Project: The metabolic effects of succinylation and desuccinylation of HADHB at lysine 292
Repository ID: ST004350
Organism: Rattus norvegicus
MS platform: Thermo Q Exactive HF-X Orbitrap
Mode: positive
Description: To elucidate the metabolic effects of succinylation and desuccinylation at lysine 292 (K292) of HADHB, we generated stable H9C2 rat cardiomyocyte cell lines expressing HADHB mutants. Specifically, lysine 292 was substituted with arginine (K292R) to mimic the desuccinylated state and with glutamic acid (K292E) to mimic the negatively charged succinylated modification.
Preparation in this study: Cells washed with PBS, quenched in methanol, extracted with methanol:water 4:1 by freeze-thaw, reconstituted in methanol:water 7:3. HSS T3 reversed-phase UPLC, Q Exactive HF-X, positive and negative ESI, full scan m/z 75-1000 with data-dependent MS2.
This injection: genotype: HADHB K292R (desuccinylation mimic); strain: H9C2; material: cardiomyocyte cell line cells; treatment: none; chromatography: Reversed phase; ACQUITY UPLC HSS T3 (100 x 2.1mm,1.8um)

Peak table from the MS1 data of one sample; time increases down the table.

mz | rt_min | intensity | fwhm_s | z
84.0449 | 5.88 | 4.1e6 | 233 | -
252.0172 | 5.88 | 3.8e6 | 6 | -
168.1386 | 5.88 | 3.5e6 | 5 | -
251.2005 | 5.88 | 2.2e6 | 9 | -
701.5634 | 5.88 | 2.1e6 | 17 | -
285.2040 | 5.88 | 1.9e6 | 4 | -
289.1586 | 5.88 | 1.6e6 | 7 | -
718.5831 | 5.88 | 1.3e6 | 10 | -
753.5574 | 5.88 | 9.9e5 | 8 | -
806.5634 | 5.88 | 8.5e5 | 10 | -
344.2803 | 5.88 | 8.2e5 | 4 | -
250.0383 | 5.89 | 1.0e7 | 5 | -
265.0906 | 5.89 | 8.1e6 | 4 | -
207.0319 | 5.89 | 4.0e6 | 4 | -
226.0605 | 5.89 | 3.7e6 | 5 | -
266.0876 | 5.89 | 3.6e6 | 4 | -
249.0595 | 5.89 | 3.6e6 | 4 | -
808.5846 | 5.89 | 3.5e6 | 15 | 1
324.2297 | 5.89 | 2.7e6 | 5 | -
266.0693 | 5.89 | 2.5e6 | 4 | -
181.0411 | 5.89 | 2.4e6 | 2 | -
241.0742 | 5.89 | 1.8e6 | 3 | -
608.2816 | 5.89 | 1.5e6 | 5 | -
704.5247 | 5.89 | 1.4e6 | 5 | -
251.0386 | 5.89 | 1.1e6 | 4 | -
705.5194 | 5.89 | 8.4e5 | 12 | -
498.2821 | 5.89 | 8.1e5 | 8 | -
305.2327 | 5.90 | 5.2e6 | 5 | -
766.5699 | 5.90 | 1.4e6 | 9 | -
690.5532 | 5.90 | 1.2e6 | 8 | -
726.5479 | 5.90 | 1.1e6 | 13 | -
308.2789 | 5.90 | 1.0e6 | 11 | -
199.1797 | 5.90 | 9.9e5 | 4 | -
123.0497 | 5.90 | 9.6e5 | 8 | -
370.3548 | 5.90 | 9.4e5 | 10 | -
171.0764 | 5.90 | 8.7e5 | 17 | -
678.5086 | 5.90 | 8.0e5 | 5 | -
287.0852 | 5.92 | 5.3e6 | 4 | -
748.5283 | 5.92 | 2.6e6 | 10 | -
583.3249 | 5.92 | 1.5e6 | 29 | -
255.1599 | 5.93 | 9.3e6 | 4 | -
256.2639 | 5.93 | 7.5e6 | 13 | 1
219.1744 | 5.93 | 6.5e6 | 8 | 1
90.0555 | 5.93 | 5.5e6 | 258 | -
237.1844 | 5.93 | 4.4e6 | 11 | -
426.3062 | 5.93 | 3.0e6 | 7 | -
290.2967 | 5.93 | 2.9e6 | 11 | -
470.3330 | 5.93 | 1.9e6 | 6 | -
400.7649 | 5.93 | 1.6e6 | 17 | -
503.2959 | 5.93 | 1.1e6 | 14 | -
371.2390 | 5.94 | 9.4e6 | 4 | -
329.2308 | 5.94 | 9.1e6 | 5 | -
307.2470 | 5.94 | 7.4e6 | 4 | -
429.1912 | 5.94 | 6.0e6 | 14 | 1
97.0654 | 5.94 | 5.8e6 | 3 | -
274.2252 | 5.94 | 3.8e6 | 3 | -
275.1642 | 5.94 | 3.0e6 | 5 | -
332.3147 | 5.94 | 2.7e6 | 4 | -
161.1323 | 5.94 | 2.0e6 | 10 | -
151.0969 | 5.94 | 1.8e6 | 3 | -
352.3064 | 5.94 | 1.6e6 | 5 | -
288.2056 | 5.94 | 1.4e6 | 4 | -
351.2728 | 5.96 | 8.4e6 | 4 | -
373.2543 | 5.96 | 7.0e6 | 4 | -
109.0653 | 5.96 | 5.3e6 | 5 | -
368.2999 | 5.96 | 4.0e6 | 5 | -
201.1634 | 5.96 | 1.9e6 | 10 | -
734.5603 | 5.97 | 6.7e6 | 7 | -
267.1626 | 5.97 | 5.3e6 | 4 | -
216.1829 | 5.97 | 3.6e6 | 5 | -
415.2670 | 5.97 | 2.9e6 | 4 | -
473.3536 | 5.97 | 2.8e6 | 7 | -
881.5483 | 5.97 | 2.7e6 | 4 | -
195.1379 | 5.97 | 2.2e6 | 9 | -
243.2050 | 5.97 | 2.1e6 | 4 | -
508.2687 | 5.97 | 2.1e6 | 7 | -
159.1168 | 5.97 | 2.0e6 | 12 | -
923.6115 | 5.97 | 1.9e6 | 4 | -
847.6064 | 5.98 | 1.1e7 | 4 | 1
342.1903 | 5.98 | 1.1e7 | 4 | 1
91.8464 | 5.98 | 9.9e6 | 4 | -
145.0648 | 5.98 | 9.6e6 | 4 | -
245.1533 | 5.98 | 8.4e6 | 5 | 1
789.6108 | 5.98 | 8.2e6 | 4 | 1
89.8199 | 5.98 | 7.3e6 | 5 | -
435.3006 | 5.98 | 7.1e6 | 6 | 1
94.3224 | 5.98 | 6.1e6 | 5 | -
91.7387 | 5.98 | 6.1e6 | 4 | -
145.1016 | 5.98 | 5.6e6 | 4 | -
217.1887 | 5.98 | 5.3e6 | 5 | -
412.3259 | 5.98 | 5.2e6 | 4 | -
551.2902 | 5.98 | 5.1e6 | 6 | 1
413.3195 | 5.98 | 4.8e6 | 6 | -
247.1683 | 5.98 | 4.8e6 | 5 | -
89.8233 | 5.98 | 4.6e6 | 5 | -
91.8502 | 5.98 | 4.5e6 | 4 | -
340.2726 | 5.98 | 4.4e6 | 4 | -
206.4024 | 5.98 | 4.0e6 | 3 | -
219.1867 | 5.98 | 4.0e6 | 4 | -
429.3414 | 5.98 | 3.9e6 | 5 | -
